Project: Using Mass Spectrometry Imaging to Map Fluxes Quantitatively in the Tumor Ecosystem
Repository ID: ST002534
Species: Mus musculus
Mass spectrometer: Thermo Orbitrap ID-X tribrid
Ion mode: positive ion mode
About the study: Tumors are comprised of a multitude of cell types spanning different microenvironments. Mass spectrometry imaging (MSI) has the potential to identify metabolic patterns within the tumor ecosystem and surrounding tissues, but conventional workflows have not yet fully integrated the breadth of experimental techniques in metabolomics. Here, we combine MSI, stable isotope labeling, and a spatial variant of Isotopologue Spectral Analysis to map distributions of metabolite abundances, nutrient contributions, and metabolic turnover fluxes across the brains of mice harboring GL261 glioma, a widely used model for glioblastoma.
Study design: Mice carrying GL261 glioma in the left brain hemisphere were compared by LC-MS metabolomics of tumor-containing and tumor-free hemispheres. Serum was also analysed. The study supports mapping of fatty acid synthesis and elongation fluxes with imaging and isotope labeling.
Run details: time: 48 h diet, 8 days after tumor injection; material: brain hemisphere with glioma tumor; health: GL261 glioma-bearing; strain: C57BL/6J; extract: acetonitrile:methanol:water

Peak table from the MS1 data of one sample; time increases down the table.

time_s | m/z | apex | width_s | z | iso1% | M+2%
35 | 102.128 | 4.7e4 | 8 | - | - | -
35 | 212.092 | 4.2e4 | 8 | - | - | -
35 | 127.073 | 2.8e4 | 6 | - | - | -
35 | 138.091 | 2.1e4 | 8 | - | - | -
35 | 136.062 | 1.7e4 | 8 | - | - | -
35 | 202.180 | 1.4e4 | 9 | - | - | -
35 | 88.112 | 1.3e4 | 8 | - | - | -
35 | 90.021 | 8.9e3 | 9 | - | - | -
37 | 171.113 | 6.0e4 | 8 | - | - | -
37 | 239.139 | 4.8e4 | 8 | 1 | 12 | -
37 | 105.045 | 4.5e4 | 19 | - | - | -
37 | 104.037 | 4.4e4 | 24 | - | - | -
37 | 104.071 | 2.9e4 | 8 | - | - | -
37 | 194.085 | 2.8e4 | 8 | - | - | -
37 | 665.583 | 2.3e4 | 8 | 1 | 52 | -
37 | 130.159 | 2.2e4 | 9 | - | - | -
37 | 123.055 | 1.4e4 | 9 | - | - | -
37 | 268.104 | 1.4e4 | 9 | - | - | -
37 | 144.980 | 1.2e4 | 8 | - | - | -
37 | 304.300 | 8.8e3 | 8 | - | - | -
37 | 651.567 | 8.8e3 | 8 | - | - | -
37 | 116.143 | 8.4e3 | 8 | - | - | -
37 | 133.063 | 8.3e3 | 7 | - | - | -
37 | 550.629 | 8.2e3 | 8 | - | - | -
37 | 123.080 | 7.2e3 | 8 | - | - | -
37 | 118.065 | 7.0e3 | 8 | - | - | -
39 | 81.044 | 4.4e4 | 9 | - | - | -
39 | 332.331 | 1.0e4 | 9 | - | - | -
39 | 400.244 | 7.4e3 | 7 | - | - | -
39 | 80.049 | 6.3e3 | 8 | - | - | -
39 | 194.082 | 4.7e3 | 8 | - | - | -
39 | 131.118 | 4.4e3 | 8 | - | - | -
41 | 860.543 | 7.2e4 | 7 | - | - | -
41 | 692.522 | 5.6e4 | 7 | - | - | -
41 | 79.041 | 4.2e4 | 7 | - | - | -
41 | 203.086 | 1.3e4 | 9 | - | - | -
41 | 105.044 | 9.5e3 | 9 | - | - | -
41 | 104.036 | 9.4e3 | 9 | - | - | -
42 | 810.527 | 5.4e4 | 12 | - | - | -
42 | 599.503 | 4.9e4 | 7 | - | - | -
42 | 339.289 | 3.9e4 | 10 | - | - | -
44 | 516.426 | 6.7e4 | 7 | - | - | -
46 | 88.061 | 7.2e4 | 7 | - | - | -
46 | 80.049 | 6.9e4 | 15 | - | - | -
46 | 190.396 | 6.6e4 | 12 | - | - | -
46 | 716.522 | 6.3e4 | 10 | - | - | -
46 | 743.543 | 5.7e4 | 8 | - | - | -
47 | 576.410 | 6.1e4 | 15 | - | - | -
47 | 184.073 | 3.8e4 | 22 | - | - | -
47 | 620.436 | 3.5e4 | 15 | - | - | -
49 | 361.273 | 5.8e4 | 17 | - | - | -
49 | 754.539 | 5.8e4 | 13 | - | - | -
49 | 778.538 | 4.6e4 | 13 | - | - | -
49 | 184.070 | 3.7e4 | 10 | - | - | -
51 | 732.525 | 7.6e4 | 10 | - | - | -
51 | 814.688 | 6.4e4 | 19 | - | - | -
51 | 488.358 | 5.8e4 | 8 | - | - | -
51 | 468.389 | 5.1e4 | 15 | - | - | -
51 | 98.984 | 4.6e4 | 7 | - | - | -
51 | 759.637 | 4.2e4 | 8 | - | - | -
51 | 826.677 | 4.1e4 | 13 | - | - | -
52 | 460.269 | 6.5e4 | 12 | - | - | -
52 | 301.164 | 6.1e4 | 12 | - | - | -
52 | 397.201 | 6.0e4 | 13 | - | - | -
52 | 291.216 | 5.1e4 | 7 | - | - | -
54 | 264.180 | 5.4e4 | 8 | - | - | -
54 | 135.080 | 3.6e4 | 12 | - | - | -
54 | 572.371 | 3.3e4 | 10 | - | - | -
56 | 315.134 | 6.8e4 | 8 | - | - | -
56 | 564.359 | 6.7e4 | 10 | - | - | -
56 | 228.196 | 6.6e4 | 7 | - | - | -
56 | 207.159 | 4.5e4 | 7 | - | - | -
56 | 452.373 | 4.0e4 | 8 | - | - | -
56 | 91.054 | 3.3e4 | 15 | - | - | -
59 | 608.385 | 5.8e4 | 12 | - | - | -
59 | 223.154 | 5.5e4 | 7 | - | - | -
59 | 398.318 | 5.4e4 | 7 | - | - | -
59 | 422.326 | 3.2e4 | 7 | - | - | -
61 | 396.311 | 7.2e4 | 10 | - | - | -
61 | 485.431 | 7.0e4 | 17 | - | - | -
61 | 510.355 | 6.9e4 | 10 | - | - | -
61 | 482.361 | 6.6e4 | 9 | - | - | -
61 | 442.353 | 6.4e4 | 9 | - | - | -
61 | 272.258 | 6.4e4 | 7 | - | - | -
61 | 450.358 | 5.7e4 | 7 | - | - | -
61 | 392.279 | 5.0e4 | 7 | - | - | -
61 | 114.066 | 4.7e4 | 33 | - | - | -
61 | 574.233 | 4.2e4 | 7 | - | - | -
61 | 105.045 | 3.7e4 | 10 | - | - | -
62 | 468.308 | 6.4e4 | 7 | - | - | -
62 | 171.111 | 4.1e4 | 19 | - | - | -
62 | 414.358 | 4.0e4 | 10 | - | - | -
62 | 508.376 | 3.1e4 | 8 | - | - | -
62 | 546.355 | 2.8e4 | 10 | - | - | -
62 | 86.096 | 2.3e4 | 12 | - | - | -
64 | 118.065 | 4.3e4 | 19 | - | - | -
64 | 138.091 | 3.5e4 | 14 | - | - | -
66 | 127.072 | 6.4e4 | 7 | - | - | -
66 | 104.037 | 4.1e4 | 13 | - | - | -
66 | 790.559 | 3.9e4 | 35 | - | - | -
